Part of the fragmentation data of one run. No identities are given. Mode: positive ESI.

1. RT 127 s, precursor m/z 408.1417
big peaks, > 33 %	241.0769,232.0721,217.0699,320.1070
mid-size peaks, 8–33 %	204.0626,235.0802,166.0457,195.0876,287.0659,223.0669

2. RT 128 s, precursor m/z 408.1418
big peaks, > 33 %	241.0767,232.0719,217.0695
mid-size peaks, 8–33 %	320.1066,235.0794,204.0625,166.0454,195.0874,175.0502,287.0662

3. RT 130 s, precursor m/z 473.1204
big peaks, > 33 %	315.0615,297.0504
mid-size peaks, 8–33 %	84.9609,279.0385,195.0847,316.0625
small peaks, ≤ 8 %	298.0520,283.0594,102.9713,241.0766

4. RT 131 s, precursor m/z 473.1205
big peaks, > 33 %	315.0616,297.0503,84.9603
mid-size peaks, 8–33 %	279.0386,316.0627,195.0874,102.9725
small peaks, ≤ 8 %	298.0537,120.9807,276.0862

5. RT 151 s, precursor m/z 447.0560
big peaks, > 33 %	277.0332
mid-size peaks, 8–33 %	303.0116,259.0238,278.0385
small peaks, ≤ 8 %	276.0288,215.0347,231.0275,279.0416

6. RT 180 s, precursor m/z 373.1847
big peaks, > 33 %	373.1828
mid-size peaks, 8–33 %	195.0865
small peaks, ≤ 8 %	288.4847

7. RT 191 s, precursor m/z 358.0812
big peaks, > 33 %	147.0445
mid-size peaks, 8–33 %	119.0491,257.0317
small peaks, ≤ 8 %	239.0216,148.0432,189.0076,197.0420,147.0170,215.0504

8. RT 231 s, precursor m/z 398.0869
big peaks, > 33 %	287.0546
mid-size peaks, 8–33 %	237.0275,288.0586,219.0192,361.0218,379.0354
small peaks, ≤ 8 %	189.0064,161.0098,396.1090,192.0454

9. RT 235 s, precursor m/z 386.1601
big peaks, > 33 %	177.0548,205.0489,107.0501
mid-size peaks, 8–33 %	250.1062,295.1013,189.0542,262.1051,281.0800,149.0617,217.0526

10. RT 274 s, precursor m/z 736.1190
big peaks, > 33 %	139.0387
mid-size peaks, 8–33 %	601.0950,140.0416,602.0992
small peaks, ≤ 8 %	603.0807,617.0641,465.0549,163.0383,622.0259,635.0731

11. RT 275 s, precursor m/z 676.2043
big peaks, > 33 %	250.1074
mid-size peaks, 8–33 %	205.0490,139.0374,538.1697,177.0548,251.1105,259.0552,520.1577
small peaks, ≤ 8 %	229.0499,676.1948

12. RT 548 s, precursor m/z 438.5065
big peaks, > 33 %	438.5044

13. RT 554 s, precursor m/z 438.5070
big peaks, > 33 %	438.5039
small peaks, ≤ 8 %	438.4156

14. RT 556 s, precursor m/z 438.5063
big peaks, > 33 %	438.5034

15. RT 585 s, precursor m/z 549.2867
big peaks, > 33 %	549.2874
small peaks, ≤ 8 %	521.2901,546.4942,461.2391,434.1994,435.2529

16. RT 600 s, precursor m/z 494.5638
big peaks, > 33 %	494.5663
small peaks, ≤ 8 %	242.2852,492.5499

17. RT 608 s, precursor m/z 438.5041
big peaks, > 33 %	438.5041
small peaks, ≤ 8 %	186.2183,214.2505

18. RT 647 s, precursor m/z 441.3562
big peaks, > 33 %	441.3541
mid-size peaks, 8–33 %	438.5029
small peaks, ≤ 8 %	439.5092

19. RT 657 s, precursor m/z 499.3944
big peaks, > 33 %	499.3962
small peaks, ≤ 8 %	496.5675

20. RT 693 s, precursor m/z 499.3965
big peaks, > 33 %	499.3987
mid-size peaks, 8–33 %	496.5735
small peaks, ≤ 8 %	497.5894

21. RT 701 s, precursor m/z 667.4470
big peaks, > 33 %	667.4472
small peaks, ≤ 8 %	651.4272,87.0455,622.0259

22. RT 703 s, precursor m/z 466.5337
big peaks, > 33 %	466.5353
small peaks, ≤ 8 %	242.2824

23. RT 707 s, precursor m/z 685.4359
big peaks, > 33 %	685.4351
small peaks, ≤ 8 %	683.4416

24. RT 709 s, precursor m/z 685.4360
big peaks, > 33 %	685.4365

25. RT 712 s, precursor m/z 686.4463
big peaks, > 33 %	686.4518
small peaks, ≤ 8 %	591.3726,423.7691,684.4431,671.1224,481.8005,568.3650,670.7724,481.2938

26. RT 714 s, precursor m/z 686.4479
big peaks, > 33 %	686.4537
small peaks, ≤ 8 %	671.1240,670.7794,87.0437,481.3015,671.4465,417.2564,481.8109

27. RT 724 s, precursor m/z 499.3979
big peaks, > 33 %	499.3964
small peaks, ≤ 8 %	496.5695

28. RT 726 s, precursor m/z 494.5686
big peaks, > 33 %	494.5660
small peaks, ≤ 8 %	90.9775

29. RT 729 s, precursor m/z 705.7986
big peaks, > 33 %	705.8015
small peaks, ≤ 8 %	690.4659,394.2380,690.1279,452.2837,481.3074

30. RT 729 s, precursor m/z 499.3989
big peaks, > 33 %	499.3980
mid-size peaks, 8–33 %	496.5729
small peaks, ≤ 8 %	158.9645

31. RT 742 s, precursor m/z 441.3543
big peaks, > 33 %	441.3550
mid-size peaks, 8–33 %	438.5031
small peaks, ≤ 8 %	439.5082

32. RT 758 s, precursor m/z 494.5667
big peaks, > 33 %	494.5657

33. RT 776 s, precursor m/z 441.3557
big peaks, > 33 %	441.3557
mid-size peaks, 8–33 %	438.4984,439.5066

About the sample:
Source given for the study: food metagenome
Acquired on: maXis
Sample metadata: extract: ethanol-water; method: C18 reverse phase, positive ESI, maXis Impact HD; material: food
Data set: GFOP - Food - Plate1-26;28
